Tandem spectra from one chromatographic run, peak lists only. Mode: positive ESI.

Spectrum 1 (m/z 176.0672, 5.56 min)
mz 97.993 abund 438, mz 107.969 abund 570, mz 116.980 abund 375, mz 121.029 abund 766, mz 127.954 abund 383, mz 135.952 abund 539, mz 138.949 abund 438, mz 138.964 abund 492, mz 139.004 abund 406, mz 140.951 abund 562, mz 141.984 abund 445, mz 146.949 abund 438, mz 149.059 abund 609, mz 152.956 abund 375, mz 153.952 abund 523, mz 156.963 abund 1000, mz 158.967 abund 438, mz 162.958 abund 523

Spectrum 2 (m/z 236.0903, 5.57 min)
mz 107.078 abund 220, mz 107.088 abund 220, mz 108.102 abund 212, mz 135.033 abund 228, mz 152.952 abund 266, mz 153.025 abund 239, mz 154.952 abund 216, mz 157.954 abund 251, mz 164.926 abund 483, mz 165.928 abund 274, mz 166.963 abund 235, mz 186.030 abund 232, mz 191.943 abund 293, mz 200.950 abund 1000, mz 206.976 abund 228, mz 212.962 abund 232, mz 218.937 abund 216, mz 223.946 abund 232

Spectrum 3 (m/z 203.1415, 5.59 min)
mz 97.993 abund 445, mz 114.950 abund 406, mz 117.006 abund 359, mz 120.075 abund 438, mz 120.952 abund 367, mz 123.949 abund 398, mz 140.956 abund 414, mz 141.965 abund 406, mz 142.962 abund 453, mz 152.108 abund 469, mz 158.931 abund 461, mz 160.972 abund 445, mz 162.978 abund 453, mz 164.922 abund 414, mz 170.965 abund 1000, mz 173.187 abund 422, mz 177.981 abund 367, mz 199.939 abund 477

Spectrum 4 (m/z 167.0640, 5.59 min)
mz 95.060 abund 368, mz 103.051 abund 344, mz 107.961 abund 350, mz 120.941 abund 331, mz 121.028 abund 1000, mz 122.948 abund 399, mz 124.980 abund 270, mz 125.984 abund 307, mz 126.990 abund 276, mz 130.982 abund 380, mz 133.978 abund 699, mz 135.975 abund 368, mz 139.127 abund 307, mz 140.963 abund 325, mz 144.961 abund 442, mz 145.996 abund 319, mz 152.954 abund 276, mz 153.013 abund 294

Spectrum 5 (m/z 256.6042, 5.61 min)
mz 107.090 abund 244, mz 110.975 abund 305, mz 114.033 abund 251, mz 133.040 abund 349, mz 133.065 abund 236, mz 135.082 abund 1000, mz 140.919 abund 247, mz 140.985 abund 367, mz 152.062 abund 287, mz 161.005 abund 334, mz 181.940 abund 294, mz 188.025 abund 236, mz 198.924 abund 411, mz 216.932 abund 396, mz 218.930 abund 258, mz 221.922 abund 240, mz 234.947 abund 462, mz 241.049 abund 240

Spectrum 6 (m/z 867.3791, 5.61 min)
mz 183.147 abund 57, mz 304.107 abund 51, mz 321.083 abund 52, mz 331.208 abund 42, mz 437.199 abund 74, mz 453.171 abund 1000, mz 454.181 abund 254, mz 455.176 abund 184, mz 456.227 abund 53, mz 457.176 abund 41, mz 495.274 abund 62, mz 504.323 abund 49, mz 612.730 abund 49, mz 669.718 abund 59, mz 719.678 abund 52, mz 756.698 abund 51, mz 793.799 abund 51, mz 820.406 abund 52

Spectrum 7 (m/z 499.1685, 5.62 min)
mz 124.990 abund 362, mz 143.005 abund 575, mz 185.013 abund 439, mz 199.152 abund 353, mz 203.030 abund 385, mz 233.058 abund 348, mz 269.931 abund 312, mz 307.087 abund 394, mz 360.885 abund 335, mz 365.094 abund 602, mz 369.200 abund 308, mz 381.177 abund 380, mz 386.257 abund 294, mz 399.153 abund 308, mz 437.201 abund 1000, mz 438.205 abund 335, mz 453.162 abund 471, mz 471.179 abund 656

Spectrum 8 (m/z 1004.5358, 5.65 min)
mz 136.078 abund 273, mz 145.057 abund 350, mz 274.096 abund 301, mz 283.142 abund 399, mz 284.144 abund 317, mz 395.198 abund 251, mz 414.173 abund 1000, mz 513.244 abund 475, mz 513.383 abund 257, mz 791.664 abund 262, mz 813.602 abund 344, mz 847.624 abund 284, mz 892.131 abund 279, mz 906.226 abund 262, mz 909.764 abund 257, mz 938.019 abund 235, mz 943.995 abund 579, mz 944.997 abund 448

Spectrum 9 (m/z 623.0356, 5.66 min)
mz 120.094 abund 158, mz 274.933 abund 140, mz 311.942 abund 145, mz 335.189 abund 153, mz 346.050 abund 187, mz 383.193 abund 171, mz 428.850 abund 218, mz 437.196 abund 236, mz 450.224 abund 145, mz 472.450 abund 148, mz 475.991 abund 153, mz 482.159 abund 255, mz 482.325 abund 158, mz 489.801 abund 166, mz 540.008 abund 522, mz 541.015 abund 179, mz 558.014 abund 364, mz 623.031 abund 1000

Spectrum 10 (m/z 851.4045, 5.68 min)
mz 143.119 abund 74, mz 184.080 abund 102, mz 201.126 abund 78, mz 237.042 abund 90, mz 249.171 abund 75, mz 374.231 abund 90, mz 386.284 abund 86, mz 437.201 abund 1000, mz 438.201 abund 308, mz 439.197 abund 108, mz 457.035 abund 77, mz 644.724 abund 80, mz 665.748 abund 77, mz 698.786 abund 84, mz 713.695 abund 86, mz 743.627 abund 77, mz 744.729 abund 78, mz 808.852 abund 98

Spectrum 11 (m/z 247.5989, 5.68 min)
mz 107.087 abund 570, mz 124.995 abund 332, mz 135.082 abund 1000, mz 136.050 abund 332, mz 140.985 abund 301, mz 145.090 abund 306, mz 164.922 abund 378, mz 165.008 abund 326, mz 172.062 abund 342, mz 184.955 abund 585, mz 186.114 abund 471, mz 191.036 abund 347, mz 191.942 abund 886, mz 212.925 abund 306, mz 215.979 abund 326, mz 224.935 abund 311, mz 229.073 abund 332, mz 230.926 abund 461

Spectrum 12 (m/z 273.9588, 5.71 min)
mz 104.108 abund 1000, mz 112.994 abund 254, mz 116.988 abund 246, mz 150.053 abund 257, mz 158.042 abund 268, mz 184.074 abund 414, mz 198.966 abund 257, mz 201.954 abund 246, mz 212.933 abund 236, mz 218.132 abund 271, mz 219.952 abund 261, mz 231.933 abund 243, mz 234.951 abund 339, mz 240.036 abund 404, mz 251.915 abund 243, mz 252.920 abund 254, mz 260.925 abund 254, mz 270.919 abund 261

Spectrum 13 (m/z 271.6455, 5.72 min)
mz 97.991 abund 486, mz 112.994 abund 558, mz 144.935 abund 427, mz 147.002 abund 478, mz 158.928 abund 457, mz 177.016 abund 464, mz 182.910 abund 435, mz 184.010 abund 471, mz 184.075 abund 1000, mz 186.989 abund 486, mz 200.945 abund 602, mz 208.002 abund 529, mz 210.929 abund 442, mz 212.939 abund 471, mz 222.026 abund 442, mz 229.908 abund 413, mz 232.929 abund 616, mz 268.889 abund 464

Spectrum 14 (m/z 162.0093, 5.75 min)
mz 88.953 abund 587, mz 97.956 abund 355, mz 104.058 abund 413, mz 116.050 abund 355, mz 116.931 abund 438, mz 118.061 abund 339, mz 120.083 abund 545, mz 122.018 abund 554, mz 124.976 abund 545, mz 133.095 abund 463, mz 134.100 abund 1000, mz 134.940 abund 463, mz 134.986 abund 579, mz 135.108 abund 521, mz 136.940 abund 488, mz 142.989 abund 446, mz 158.968 abund 512

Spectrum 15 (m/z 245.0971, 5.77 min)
mz 102.013 abund 435, mz 107.086 abund 629, mz 113.967 abund 347, mz 123.042 abund 359, mz 134.036 abund 371, mz 135.083 abund 670, mz 140.987 abund 688, mz 143.947 abund 447, mz 143.997 abund 1000, mz 171.966 abund 359, mz 176.896 abund 418, mz 185.907 abund 371, mz 193.938 abund 371, mz 194.914 abund 406, mz 198.109 abund 406, mz 202.030 abund 371, mz 222.932 abund 453, mz 230.933 abund 353

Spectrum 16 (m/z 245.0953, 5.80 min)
mz 96.023 abund 243, mz 98.976 abund 229, mz 98.995 abund 225, mz 99.981 abund 268, mz 107.086 abund 1000, mz 110.978 abund 292, mz 111.031 abund 303, mz 125.015 abund 246, mz 128.989 abund 236, mz 133.037 abund 246, mz 135.081 abund 771, mz 154.046 abund 250, mz 156.048 abund 243, mz 180.980 abund 264, mz 194.912 abund 243, mz 230.936 abund 236, mz 233.049 abund 271, mz 240.940 abund 229

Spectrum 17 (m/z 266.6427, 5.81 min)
mz 107.086 abund 520, mz 110.975 abund 551, mz 112.991 abund 249, mz 125.001 abund 428, mz 134.942 abund 337, mz 135.081 abund 670, mz 140.987 abund 337, mz 146.998 abund 323, mz 149.040 abund 253, mz 156.048 abund 442, mz 162.949 abund 347, mz 165.050 abund 249, mz 169.055 abund 1000, mz 178.061 abund 323, mz 184.076 abund 779, mz 203.026 abund 393, mz 210.970 abund 400, mz 230.936 abund 389

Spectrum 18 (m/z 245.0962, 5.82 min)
mz 107.087 abund 908, mz 119.084 abund 489, mz 135.083 abund 1000, mz 136.936 abund 445, mz 140.987 abund 440, mz 141.037 abund 300, mz 142.048 abund 308, mz 149.036 abund 295, mz 154.049 abund 286, mz 159.000 abund 511, mz 180.908 abund 295, mz 194.914 abund 335, mz 203.023 abund 286, mz 203.913 abund 590, mz 208.929 abund 295, mz 220.912 abund 295, mz 221.936 abund 674, mz 230.931 abund 599

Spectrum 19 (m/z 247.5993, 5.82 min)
mz 98.977 abund 174, mz 102.013 abund 145, mz 107.085 abund 317, mz 108.087 abund 153, mz 110.976 abund 193, mz 119.089 abund 143, mz 124.993 abund 374, mz 135.083 abund 1000, mz 136.050 abund 149, mz 140.985 abund 406, mz 141.036 abund 149, mz 143.039 abund 254, mz 184.954 abund 336, mz 185.014 abund 143, mz 193.071 abund 225, mz 200.950 abund 139, mz 207.220 abund 141, mz 221.036 abund 143

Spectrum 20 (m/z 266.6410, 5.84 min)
mz 105.072 abund 213, mz 107.087 abund 311, mz 114.972 abund 190, mz 119.092 abund 231, mz 124.989 abund 183, mz 134.940 abund 266, mz 135.082 abund 1000, mz 136.994 abund 351, mz 140.986 abund 276, mz 158.998 abund 223, mz 169.053 abund 336, mz 178.055 abund 233, mz 184.074 abund 356, mz 185.014 abund 226, mz 191.039 abund 211, mz 203.025 abund 338, mz 231.940 abund 221, mz 233.048 abund 318

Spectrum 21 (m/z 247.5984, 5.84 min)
mz 98.974 abund 290, mz 107.087 abund 372, mz 110.977 abund 260, mz 114.060 abund 161, mz 119.088 abund 230, mz 124.994 abund 148, mz 125.029 abund 148, mz 134.031 abund 177, mz 135.082 abund 1000, mz 136.990 abund 285, mz 140.990 abund 226, mz 156.045 abund 220, mz 159.001 abund 222, mz 160.054 abund 156, mz 185.008 abund 180, mz 200.951 abund 209, mz 209.056 abund 159, mz 233.051 abund 163

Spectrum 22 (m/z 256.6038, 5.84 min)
mz 96.021 abund 424, mz 107.086 abund 394, mz 110.982 abund 333, mz 119.086 abund 345, mz 135.078 abund 655, mz 143.036 abund 436, mz 156.044 abund 818, mz 170.053 abund 467, mz 194.911 abund 849, mz 197.012 abund 364, mz 200.948 abund 406, mz 225.027 abund 648, mz 230.963 abund 345, mz 231.935 abund 455, mz 234.945 abund 1000, mz 235.942 abund 400, mz 251.047 abund 370, mz 252.954 abund 630

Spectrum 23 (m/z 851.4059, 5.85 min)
mz 234.177 abund 60, mz 278.107 abund 67, mz 392.280 abund 61, mz 437.198 abund 1000, mz 438.200 abund 225, mz 438.243 abund 103, mz 439.194 abund 51, mz 451.022 abund 59, mz 478.356 abund 58, mz 591.928 abund 77, mz 649.747 abund 53, mz 702.109 abund 51, mz 704.220 abund 53, mz 732.155 abund 51, mz 734.527 abund 66, mz 738.699 abund 60, mz 782.608 abund 54, mz 807.964 abund 53

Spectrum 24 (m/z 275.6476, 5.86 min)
mz 104.108 abund 456, mz 135.081 abund 1000, mz 152.079 abund 537, mz 155.009 abund 483, mz 156.049 abund 483, mz 169.053 abund 490, mz 172.065 abund 503, mz 184.084 abund 577, mz 194.915 abund 483, mz 197.899 abund 456, mz 207.919 abund 510, mz 210.964 abund 557, mz 214.919 abund 591, mz 216.940 abund 658, mz 222.017 abund 470, mz 230.932 abund 879, mz 234.951 abund 738, mz 253.925 abund 624

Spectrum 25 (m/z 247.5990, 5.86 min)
mz 91.052 abund 181, mz 98.976 abund 289, mz 107.087 abund 1000, mz 124.993 abund 297, mz 127.006 abund 294, mz 135.081 abund 667, mz 137.080 abund 206, mz 140.987 abund 225, mz 141.041 abund 228, mz 146.998 abund 176, mz 148.047 abund 176, mz 155.006 abund 319, mz 155.058 abund 184, mz 169.056 abund 404, mz 178.062 abund 341, mz 182.935 abund 190, mz 223.017 abund 223, mz 227.999 abund 187

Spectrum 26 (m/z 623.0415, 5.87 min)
mz 104.105 abund 237, mz 249.089 abund 233, mz 265.013 abund 297, mz 276.149 abund 318, mz 277.152 abund 301, mz 289.936 abund 225, mz 309.994 abund 322, mz 360.371 abund 242, mz 439.774 abund 280, mz 451.297 abund 246, mz 496.798 abund 267, mz 506.825 abund 250, mz 516.331 abund 309, mz 532.261 abund 233, mz 540.008 abund 1000, mz 558.019 abund 254, mz 561.685 abund 271, mz 623.037 abund 788

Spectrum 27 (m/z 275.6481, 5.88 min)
mz 104.107 abund 604, mz 107.088 abund 768, mz 112.991 abund 909, mz 134.946 abund 415, mz 135.945 abund 463, mz 145.011 abund 512, mz 155.006 abund 396, mz 184.075 abund 1000, mz 186.853 abund 415, mz 188.971 abund 433, mz 193.032 abund 439, mz 212.945 abund 726, mz 228.970 abund 500, mz 235.040 abund 476, mz 240.097 abund 421, mz 252.962 abund 610, mz 256.006 abund 518, mz 269.924 abund 604

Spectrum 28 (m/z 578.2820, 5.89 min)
mz 104.108 abund 1000, mz 105.112 abund 186, mz 174.052 abund 189, mz 180.953 abund 159, mz 236.986 abund 197, mz 248.041 abund 175, mz 311.190 abund 245, mz 363.123 abund 197, mz 392.461 abund 178, mz 409.686 abund 172, mz 417.170 abund 213, mz 434.059 abund 189, mz 434.303 abund 170, mz 438.182 abund 213, mz 444.856 abund 226, mz 473.201 abund 302, mz 476.253 abund 278, mz 532.284 abund 191

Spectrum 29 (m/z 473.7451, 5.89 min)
mz 119.084 abund 296, mz 268.152 abund 259, mz 275.032 abund 287, mz 276.146 abund 1000, mz 317.201 abund 310, mz 338.894 abund 292, mz 339.674 abund 514, mz 340.677 abund 287, mz 341.828 abund 287, mz 349.911 abund 329, mz 386.848 abund 324, mz 398.850 abund 301, mz 406.704 abund 426, mz 407.856 abund 324, mz 410.347 abund 319, mz 417.839 abund 310, mz 448.203 abund 269, mz 451.126 abund 407

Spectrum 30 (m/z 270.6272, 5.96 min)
mz 91.054 abund 377, mz 98.979 abund 461, mz 107.084 abund 392, mz 135.035 abund 477, mz 136.994 abund 477, mz 138.016 abund 485, mz 147.000 abund 392, mz 158.936 abund 446, mz 169.051 abund 1000, mz 173.011 abund 431, mz 192.959 abund 431, mz 194.923 abund 385, mz 204.991 abund 423, mz 222.935 abund 531, mz 225.136 abund 385, mz 226.071 abund 423, mz 245.078 abund 438, mz 262.979 abund 516

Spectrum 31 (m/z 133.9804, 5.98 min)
mz 106.969 abund 350, mz 116.933 abund 301, mz 118.061 abund 325, mz 119.897 abund 264, mz 121.089 abund 1000, mz 124.975 abund 393

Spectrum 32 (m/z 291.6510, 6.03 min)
mz 105.071 abund 714, mz 115.960 abund 667, mz 117.077 abund 726, mz 118.923 abund 714, mz 121.022 abund 679, mz 158.036 abund 810, mz 167.040 abund 869, mz 171.053 abund 988, mz 201.962 abund 786, mz 222.934 abund 762, mz 223.023 abund 1000, mz 229.076 abund 679, mz 230.929 abund 714, mz 249.196 abund 726, mz 250.935 abund 690, mz 260.916 abund 774, mz 269.930 abund 893, mz 273.898 abund 702

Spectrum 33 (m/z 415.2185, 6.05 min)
mz 107.086 abund 127, mz 111.043 abund 136, mz 119.087 abund 1000, mz 120.092 abund 203, mz 133.065 abund 136, mz 135.081 abund 248, mz 137.082 abund 121, mz 145.100 abund 119, mz 169.047 abund 149, mz 236.880 abund 131, mz 240.076 abund 138, mz 258.909 abund 123, mz 300.833 abund 127, mz 302.164 abund 129, mz 302.892 abund 129, mz 304.851 abund 127, mz 310.874 abund 125, mz 340.222 abund 157

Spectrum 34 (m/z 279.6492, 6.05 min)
mz 105.075 abund 308, mz 112.991 abund 500, mz 125.000 abund 356, mz 139.035 abund 385, mz 162.946 abund 553, mz 163.017 abund 351, mz 172.054 abund 370, mz 172.959 abund 365, mz 178.060 abund 380, mz 184.076 abund 1000, mz 208.928 abund 317, mz 210.089 abund 356, mz 230.927 abund 601, mz 235.930 abund 389, mz 240.033 abund 317, mz 240.101 abund 510, mz 248.885 abund 365, mz 250.116 abund 510

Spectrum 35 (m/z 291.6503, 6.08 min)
mz 100.969 abund 299, mz 103.057 abund 342, mz 104.111 abund 649, mz 112.992 abund 520, mz 136.931 abund 515, mz 158.041 abund 294, mz 162.950 abund 520, mz 181.027 abund 277, mz 184.076 abund 1000, mz 210.966 abund 294, mz 233.930 abund 286, mz 247.105 abund 281, mz 248.248 abund 286, mz 250.937 abund 364, mz 260.895 abund 290, mz 260.919 abund 364, mz 269.914 abund 316, mz 270.929 abund 290

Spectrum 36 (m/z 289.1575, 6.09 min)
mz 91.058 abund 344, mz 104.108 abund 443, mz 112.992 abund 448, mz 118.923 abund 620, mz 125.002 abund 308, mz 136.929 abund 276, mz 160.922 abund 475, mz 162.933 abund 412, mz 170.970 abund 294, mz 180.958 abund 1000, mz 182.967 abund 308, mz 184.075 abund 625, mz 198.969 abund 317, mz 204.917 abund 330, mz 216.975 abund 353, mz 230.933 abund 348, mz 269.905 abund 276, mz 279.926 abund 290

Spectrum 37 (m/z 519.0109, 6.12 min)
mz 104.107 abund 191, mz 184.076 abund 1000, mz 330.650 abund 159, mz 338.876 abund 207, mz 339.979 abund 175, mz 353.135 abund 180, mz 409.082 abund 175, mz 426.356 abund 164, mz 440.121 abund 177, mz 442.490 abund 320, mz 443.497 abund 177, mz 457.244 abund 156, mz 460.490 abund 309, mz 481.019 abund 202, mz 482.766 abund 177, mz 498.499 abund 288, mz 498.552 abund 226, mz 507.513 abund 185

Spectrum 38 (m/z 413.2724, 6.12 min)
mz 136.045 abund 378, mz 154.947 abund 378, mz 256.076 abund 360, mz 260.127 abund 384, mz 310.921 abund 542, mz 314.862 abund 1000, mz 317.857 abund 366, mz 320.267 abund 360, mz 337.229 abund 366, mz 339.232 abund 652, mz 341.241 abund 366, mz 350.882 abund 774, mz 351.890 abund 372, mz 352.875 abund 476, mz 366.868 abund 476, mz 368.885 abund 695, mz 375.900 abund 408, mz 388.921 abund 469

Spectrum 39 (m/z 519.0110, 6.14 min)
mz 104.110 abund 188, mz 146.983 abund 291, mz 184.074 abund 375, mz 185.079 abund 213, mz 313.279 abund 260, mz 337.269 abund 160, mz 394.001 abund 199, mz 429.852 abund 219, mz 433.996 abund 177, mz 451.492 abund 252, mz 452.515 abund 174, mz 459.253 abund 1000, mz 460.254 abund 558, mz 460.503 abund 202, mz 472.810 abund 202, mz 473.831 abund 168, mz 480.466 abund 171, mz 498.498 abund 518

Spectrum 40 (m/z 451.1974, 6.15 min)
mz 130.011 abund 404, mz 226.125 abund 323, mz 271.066 abund 328, mz 284.113 abund 361, mz 288.099 abund 312, mz 321.833 abund 323, mz 349.859 abund 333, mz 351.131 abund 399, mz 358.876 abund 317, mz 369.139 abund 558, mz 370.888 abund 891, mz 387.162 abund 568, mz 389.161 abund 323, mz 405.161 abund 1000, mz 408.004 abund 366, mz 418.841 abund 355, mz 434.863 abund 470, mz 435.332 abund 344

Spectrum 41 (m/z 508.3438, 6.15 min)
mz 104.119 abund 174, mz 105.110 abund 162, mz 128.994 abund 160, mz 137.135 abund 150, mz 146.979 abund 146, mz 184.077 abund 1000, mz 215.097 abund 126, mz 227.105 abund 131, mz 285.981 abund 129, mz 300.909 abund 131, mz 325.269 abund 146, mz 338.092 abund 136, mz 353.872 abund 157, mz 356.313 abund 134, mz 396.850 abund 157, mz 418.181 abund 129, mz 445.910 abund 186, mz 461.248 abund 136

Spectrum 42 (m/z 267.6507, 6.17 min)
mz 97.995 abund 75, mz 104.107 abund 124, mz 112.992 abund 91, mz 118.921 abund 273, mz 125.002 abund 334, mz 134.945 abund 123, mz 136.934 abund 243, mz 154.939 abund 128, mz 162.949 abund 146, mz 166.063 abund 143, mz 180.958 abund 255, mz 181.027 abund 109, mz 184.075 abund 1000, mz 192.959 abund 107, mz 217.952 abund 78, mz 228.981 abund 98, mz 240.037 abund 149, mz 240.103 abund 240

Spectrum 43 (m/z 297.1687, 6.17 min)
mz 86.095 abund 264, mz 112.993 abund 447, mz 124.998 abund 471, mz 139.031 abund 528, mz 159.041 abund 297, mz 181.028 abund 337, mz 184.073 abund 1000, mz 185.075 abund 297, mz 205.898 abund 289, mz 210.967 abund 309, mz 232.934 abund 646, mz 234.908 abund 260, mz 240.104 abund 911, mz 242.125 abund 256, mz 250.938 abund 333, mz 256.006 abund 988, mz 258.045 abund 256, mz 295.203 abund 541

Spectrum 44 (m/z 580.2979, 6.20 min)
mz 104.109 abund 1000, mz 112.092 abund 314, mz 123.120 abund 305, mz 155.016 abund 270, mz 185.081 abund 301, mz 240.091 abund 279, mz 247.252 abund 261, mz 333.941 abund 310, mz 382.846 abund 274, mz 437.199 abund 425, mz 438.315 abund 279, mz 443.786 abund 274, mz 449.203 abund 425, mz 458.794 abund 354, mz 478.263 abund 504, mz 504.337 abund 292, mz 516.304 abund 305, mz 536.292 abund 265

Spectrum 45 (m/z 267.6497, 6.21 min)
mz 97.972 abund 608, mz 97.991 abund 504, mz 112.989 abund 440, mz 123.012 abund 520, mz 123.120 abund 536, mz 125.002 abund 976, mz 155.927 abund 456, mz 166.067 abund 440, mz 166.958 abund 480, mz 174.883 abund 648, mz 184.074 abund 792, mz 198.970 abund 1000, mz 200.945 abund 448, mz 212.003 abund 480, mz 218.158 abund 552, mz 229.082 abund 432, mz 235.993 abund 440, mz 260.908 abund 448

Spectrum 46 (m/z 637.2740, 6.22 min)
mz 146.986 abund 374, mz 158.988 abund 348, mz 291.905 abund 329, mz 369.147 abund 354, mz 407.856 abund 374, mz 409.505 abund 443, mz 419.215 abund 418, mz 434.880 abund 380, mz 457.208 abund 551, mz 475.220 abund 1000, mz 477.217 abund 335, mz 492.849 abund 380, mz 511.265 abund 367, mz 515.784 abund 323, mz 516.987 abund 361, mz 556.762 abund 316, mz 586.440 abund 329, mz 637.270 abund 785

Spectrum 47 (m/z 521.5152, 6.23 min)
mz 104.107 abund 719, mz 146.983 abund 679, mz 185.075 abund 312, mz 277.155 abund 299, mz 339.291 abund 513, mz 340.310 abund 322, mz 414.810 abund 303, mz 433.474 abund 375, mz 442.494 abund 362, mz 456.793 abund 299, mz 459.252 abund 1000, mz 460.255 abund 585, mz 480.489 abund 322, mz 481.857 abund 322, mz 498.498 abund 500, mz 507.505 abund 415, mz 518.328 abund 567, mz 519.324 abund 576

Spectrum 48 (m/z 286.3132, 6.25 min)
mz 104.109 abund 736, mz 112.992 abund 1000, mz 118.924 abund 209, mz 125.001 abund 621, mz 135.920 abund 162, mz 136.932 abund 509, mz 139.030 abund 172, mz 148.032 abund 165, mz 162.949 abund 441, mz 180.958 abund 411, mz 184.075 abund 833, mz 192.958 abund 349, mz 194.908 abund 167, mz 198.909 abund 247, mz 198.971 abund 384, mz 210.968 abund 237, mz 216.993 abund 165, mz 268.298 abund 254

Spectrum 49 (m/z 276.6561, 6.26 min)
mz 95.091 abund 213, mz 104.109 abund 917, mz 112.993 abund 874, mz 131.002 abund 261, mz 158.041 abund 376, mz 162.944 abund 339, mz 169.054 abund 218, mz 184.076 abund 1000, mz 192.960 abund 310, mz 202.956 abund 195, mz 226.015 abund 281, mz 230.934 abund 388, mz 233.946 abund 207, mz 234.953 abund 382, mz 237.996 abund 264, mz 240.026 abund 313, mz 242.072 abund 284, mz 246.999 abund 261

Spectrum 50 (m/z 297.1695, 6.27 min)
mz 104.107 abund 740, mz 112.993 abund 659, mz 124.999 abund 341, mz 131.002 abund 316, mz 158.042 abund 441, mz 162.949 abund 422, mz 167.046 abund 419, mz 184.076 abund 1000, mz 192.958 abund 238, mz 212.929 abund 252, mz 232.922 abund 323, mz 236.989 abund 257, mz 237.996 abund 223, mz 244.040 abund 233, mz 254.989 abund 233, mz 256.013 abund 368, mz 268.153 abund 267, mz 295.197 abund 233

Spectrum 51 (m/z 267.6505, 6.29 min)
mz 104.108 abund 379, mz 112.992 abund 621, mz 131.003 abund 155, mz 154.942 abund 125, mz 158.041 abund 179, mz 162.950 abund 404, mz 167.049 abund 106, mz 184.076 abund 1000, mz 185.079 abund 219, mz 192.960 abund 270, mz 210.968 abund 190, mz 226.022 abund 168, mz 228.978 abund 135, mz 236.987 abund 132, mz 236.994 abund 167, mz 242.900 abund 105, mz 245.946 abund 99, mz 258.042 abund 103

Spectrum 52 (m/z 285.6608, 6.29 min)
mz 104.108 abund 735, mz 112.992 abund 873, mz 125.000 abund 254, mz 131.005 abund 514, mz 136.050 abund 203, mz 154.944 abund 246, mz 180.023 abund 195, mz 180.959 abund 359, mz 184.076 abund 1000, mz 192.961 abund 470, mz 200.923 abund 187, mz 210.969 abund 411, mz 216.930 abund 187, mz 216.984 abund 276, mz 224.894 abund 216, mz 240.101 abund 270, mz 262.931 abund 338, mz 268.302 abund 457

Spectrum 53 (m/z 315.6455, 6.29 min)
mz 104.109 abund 495, mz 118.923 abund 249, mz 158.041 abund 484, mz 159.038 abund 235, mz 163.020 abund 231, mz 169.047 abund 253, mz 184.076 abund 666, mz 192.957 abund 231, mz 210.978 abund 391, mz 223.880 abund 238, mz 236.980 abund 238, mz 240.100 abund 1000, mz 245.877 abund 242, mz 255.002 abund 238, mz 258.039 abund 231, mz 262.915 abund 409, mz 294.116 abund 292, mz 313.216 abund 473

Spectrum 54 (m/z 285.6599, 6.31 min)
mz 79.911 abund 274, mz 112.995 abund 786, mz 120.939 abund 316, mz 140.924 abund 256, mz 171.043 abund 344, mz 184.074 abund 1000, mz 185.078 abund 270, mz 192.963 abund 493, mz 201.092 abund 298, mz 226.913 abund 279, mz 228.980 abund 265, mz 251.912 abund 279, mz 252.943 abund 293, mz 257.058 abund 344, mz 258.042 abund 358, mz 268.113 abund 270, mz 270.926 abund 279, mz 281.156 abund 260

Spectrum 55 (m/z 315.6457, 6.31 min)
mz 148.039 abund 580, mz 178.906 abund 540, mz 180.948 abund 492, mz 181.082 abund 476, mz 184.072 abund 556, mz 214.919 abund 1000, mz 243.931 abund 611, mz 250.940 abund 508, mz 254.080 abund 603, mz 259.143 abund 865, mz 260.924 abund 540, mz 268.915 abund 667, mz 269.094 abund 532, mz 270.926 abund 492, mz 292.922 abund 516, mz 295.849 abund 484, mz 304.882 abund 484, mz 313.217 abund 516

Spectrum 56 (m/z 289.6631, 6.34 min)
mz 97.997 abund 371, mz 104.108 abund 1000, mz 124.999 abund 768, mz 136.933 abund 629, mz 172.067 abund 483, mz 181.032 abund 629, mz 184.072 abund 775, mz 192.954 abund 371, mz 210.972 abund 828, mz 217.001 abund 497, mz 243.915 abund 411, mz 244.030 abund 437, mz 251.924 abund 417, mz 254.950 abund 397, mz 259.146 abund 450, mz 271.106 abund 384, mz 283.976 abund 391, mz 287.144 abund 430

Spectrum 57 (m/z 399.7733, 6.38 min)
mz 125.004 abund 383, mz 283.902 abund 517, mz 296.911 abund 456, mz 299.981 abund 376, mz 312.881 abund 436, mz 315.389 abund 523, mz 316.854 abund 376, mz 321.212 abund 477, mz 326.891 abund 376, mz 331.217 abund 1000, mz 331.889 abund 376, mz 339.223 abund 658, mz 340.132 abund 409, mz 345.891 abund 416, mz 348.037 abund 423, mz 352.869 abund 429, mz 367.886 abund 470, mz 397.289 abund 403

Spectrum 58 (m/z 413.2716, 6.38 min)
mz 145.014 abund 439, mz 163.024 abund 446, mz 184.079 abund 399, mz 211.977 abund 412, mz 253.918 abund 412, mz 287.886 abund 466, mz 292.910 abund 750, mz 294.847 abund 439, mz 314.855 abund 547, mz 316.844 abund 406, mz 332.870 abund 1000, mz 334.857 abund 419, mz 337.211 abund 534, mz 338.213 abund 534, mz 339.231 abund 865, mz 340.034 abund 426, mz 368.888 abund 689, mz 370.890 abund 608

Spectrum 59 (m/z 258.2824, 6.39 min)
mz 115.970 abund 545, mz 118.923 abund 462, mz 131.041 abund 455, mz 134.949 abund 572, mz 136.931 abund 779, mz 152.952 abund 724, mz 155.919 abund 393, mz 172.951 abund 386, mz 172.977 abund 448, mz 191.942 abund 407, mz 198.930 abund 407, mz 199.922 abund 607, mz 200.929 abund 503, mz 210.972 abund 531, mz 218.935 abund 1000, mz 234.942 abund 766, mz 236.951 abund 945, mz 254.964 abund 421

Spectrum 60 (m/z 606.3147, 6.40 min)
mz 104.109 abund 1000, mz 286.039 abund 252, mz 308.024 abund 230, mz 314.071 abund 201, mz 394.861 abund 290, mz 445.202 abund 328, mz 466.852 abund 206, mz 485.262 abund 233, mz 486.297 abund 195, mz 493.227 abund 252, mz 501.053 abund 198, mz 501.233 abund 244, mz 504.282 abund 466, mz 509.251 abund 201, mz 509.759 abund 190, mz 534.284 abund 228, mz 560.309 abund 702, mz 606.310 abund 417

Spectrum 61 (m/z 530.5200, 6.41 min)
mz 155.011 abund 549, mz 180.050 abund 676, mz 271.012 abund 549, mz 291.024 abund 874, mz 313.273 abund 558, mz 318.972 abund 523, mz 389.314 abund 1000, mz 408.024 abund 576, mz 408.833 abund 657, mz 426.015 abund 513, mz 437.208 abund 919, mz 438.227 abund 576, mz 438.982 abund 523, mz 442.500 abund 558, mz 498.596 abund 648, mz 508.017 abund 648, mz 519.524 abund 585, mz 522.360 abund 945

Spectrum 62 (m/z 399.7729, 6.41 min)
mz 180.050 abund 374, mz 248.013 abund 447, mz 260.933 abund 463, mz 284.221 abund 416, mz 295.199 abund 474, mz 296.877 abund 347, mz 309.910 abund 342, mz 313.207 abund 447, mz 313.660 abund 353, mz 314.118 abund 674, mz 318.006 abund 332, mz 331.222 abund 574, mz 339.220 abund 1000, mz 340.229 abund 479, mz 348.988 abund 326, mz 351.136 abund 716, mz 358.239 abund 337, mz 362.065 abund 384

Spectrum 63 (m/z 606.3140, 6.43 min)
mz 104.108 abund 1000, mz 105.108 abund 163, mz 258.067 abund 127, mz 286.035 abund 165, mz 314.069 abund 233, mz 367.756 abund 125, mz 413.255 abund 137, mz 440.864 abund 121, mz 445.204 abund 171, mz 451.200 abund 123, mz 485.293 abund 137, mz 501.233 abund 205, mz 504.285 abund 379, mz 505.283 abund 205, mz 506.292 abund 133, mz 546.530 abund 125, mz 560.310 abund 520, mz 606.312 abund 298

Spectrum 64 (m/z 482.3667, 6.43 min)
mz 98.985 abund 424, mz 104.109 abund 699, mz 105.112 abund 352, mz 129.134 abund 306, mz 162.942 abund 322, mz 184.075 abund 791, mz 185.081 abund 587, mz 200.928 abund 377, mz 213.038 abund 342, mz 231.123 abund 316, mz 240.119 abund 403, mz 257.252 abund 326, mz 261.152 abund 347, mz 304.958 abund 306, mz 313.274 abund 1000, mz 314.294 abund 418, mz 327.689 abund 459, mz 393.250 abund 332

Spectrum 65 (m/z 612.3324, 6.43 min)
mz 104.108 abund 450, mz 188.038 abund 209, mz 262.092 abund 159, mz 264.122 abund 195, mz 411.416 abund 225, mz 456.831 abund 172, mz 457.801 abund 176, mz 461.197 abund 195, mz 461.248 abund 182, mz 485.273 abund 1000, mz 486.279 abund 238, mz 498.854 abund 212, mz 504.247 abund 162, mz 528.188 abund 166, mz 539.782 abund 225, mz 544.344 abund 497, mz 585.790 abund 166, mz 592.204 abund 172

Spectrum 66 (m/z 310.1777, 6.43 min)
mz 111.119 abund 646, mz 121.108 abund 854, mz 175.170 abund 708, mz 178.058 abund 708, mz 179.991 abund 802, mz 184.075 abund 958, mz 210.976 abund 677, mz 230.933 abund 677, mz 245.887 abund 906, mz 247.124 abund 698, mz 252.120 abund 656, mz 254.958 abund 667, mz 260.921 abund 781, mz 268.099 abund 719, mz 270.915 abund 1000, mz 275.908 abund 667, mz 278.097 abund 750, mz 280.862 abund 771

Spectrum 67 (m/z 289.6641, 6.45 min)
mz 120.941 abund 628, mz 136.932 abund 993, mz 149.036 abund 450, mz 158.045 abund 536, mz 174.031 abund 457, mz 188.913 abund 450, mz 192.956 abund 779, mz 195.028 abund 486, mz 195.910 abund 693, mz 203.918 abund 450, mz 212.006 abund 543, mz 213.922 abund 471, mz 219.940 abund 471, mz 235.941 abund 443, mz 243.921 abund 514, mz 248.910 abund 457, mz 256.004 abund 1000, mz 285.847 abund 471

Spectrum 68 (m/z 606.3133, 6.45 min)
mz 104.108 abund 1000, mz 240.100 abund 370, mz 271.024 abund 255, mz 295.212 abund 255, mz 332.919 abund 292, mz 339.205 abund 260, mz 445.229 abund 260, mz 464.816 abund 250, mz 466.559 abund 281, mz 473.826 abund 286, mz 489.233 abund 333, mz 493.230 abund 255, mz 504.280 abund 688, mz 506.318 abund 380, mz 516.187 abund 245, mz 546.716 abund 276, mz 547.252 abund 271, mz 560.307 abund 286

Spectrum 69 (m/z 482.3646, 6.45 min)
mz 98.989 abund 346, mz 104.108 abund 1000, mz 125.000 abund 614, mz 135.116 abund 332, mz 155.180 abund 297, mz 184.075 abund 876, mz 239.931 abund 302, mz 241.099 abund 302, mz 302.219 abund 337, mz 307.085 abund 342, mz 337.112 abund 302, mz 357.246 abund 312, mz 360.885 abund 312, mz 384.175 abund 327, mz 384.872 abund 337, mz 397.842 abund 317, mz 480.346 abund 352, mz 482.366 abund 416

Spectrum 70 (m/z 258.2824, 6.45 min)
mz 154.952 abund 399, mz 172.938 abund 348, mz 173.145 abund 455, mz 173.935 abund 399, mz 180.903 abund 421, mz 182.940 abund 348, mz 198.923 abund 494, mz 198.970 abund 399, mz 200.926 abund 820, mz 205.037 abund 393, mz 216.933 abund 416, mz 218.938 abund 730, mz 219.937 abund 348, mz 222.050 abund 388, mz 230.939 abund 466, mz 234.945 abund 792, mz 236.949 abund 1000, mz 239.947 abund 461

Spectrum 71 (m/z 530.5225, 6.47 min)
mz 99.987 abund 143, mz 104.112 abund 156, mz 195.006 abund 1000, mz 216.091 abund 143, mz 307.005 abund 176, mz 339.301 abund 256, mz 396.307 abund 201, mz 421.848 abund 148, mz 424.505 abund 153, mz 430.042 abund 181, mz 433.512 abund 146, mz 442.203 abund 146, mz 451.496 abund 168, mz 469.146 abund 151, mz 474.290 abund 173, mz 489.515 abund 181, mz 499.001 abund 163, mz 508.008 abund 158

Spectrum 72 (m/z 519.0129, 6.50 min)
mz 104.109 abund 743, mz 184.074 abund 1000, mz 263.234 abund 316, mz 377.321 abund 351, mz 379.245 abund 404, mz 395.982 abund 339, mz 400.279 abund 322, mz 408.781 abund 374, mz 424.482 abund 526, mz 442.491 abund 672, mz 454.715 abund 357, mz 458.845 abund 333, mz 479.344 abund 339, mz 484.254 abund 409, mz 497.140 abund 351, mz 498.501 abund 643, mz 504.344 abund 339, mz 508.022 abund 491

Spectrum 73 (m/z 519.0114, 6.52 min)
mz 184.078 abund 726, mz 229.987 abund 386, mz 287.066 abund 418, mz 301.873 abund 399, mz 336.886 abund 405, mz 356.843 abund 373, mz 393.183 abund 412, mz 396.870 abund 353, mz 401.151 abund 399, mz 407.852 abund 458, mz 442.487 abund 797, mz 451.489 abund 673, mz 451.999 abund 811, mz 454.872 abund 386, mz 480.487 abund 503, mz 488.494 abund 438, mz 498.499 abund 1000, mz 507.491 abund 811

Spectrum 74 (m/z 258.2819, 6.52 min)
mz 95.086 abund 302, mz 108.083 abund 297, mz 152.934 abund 297, mz 164.922 abund 322, mz 173.934 abund 327, mz 192.945 abund 312, mz 198.914 abund 782, mz 200.925 abund 1000, mz 203.115 abund 352, mz 208.928 abund 396, mz 212.934 abund 302, mz 218.940 abund 549, mz 230.930 abund 540, mz 232.930 abund 322, mz 234.951 abund 322, mz 236.948 abund 970, mz 252.954 abund 376, mz 253.956 abund 490

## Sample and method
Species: Homo sapiens
Acquired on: maXis
Clinical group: cystic fibrosis
Extract: ethyl acetate then methanol
Method: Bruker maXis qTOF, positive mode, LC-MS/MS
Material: sputum
Dataset: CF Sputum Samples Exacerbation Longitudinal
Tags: cystic fibrosis, sputum
Repository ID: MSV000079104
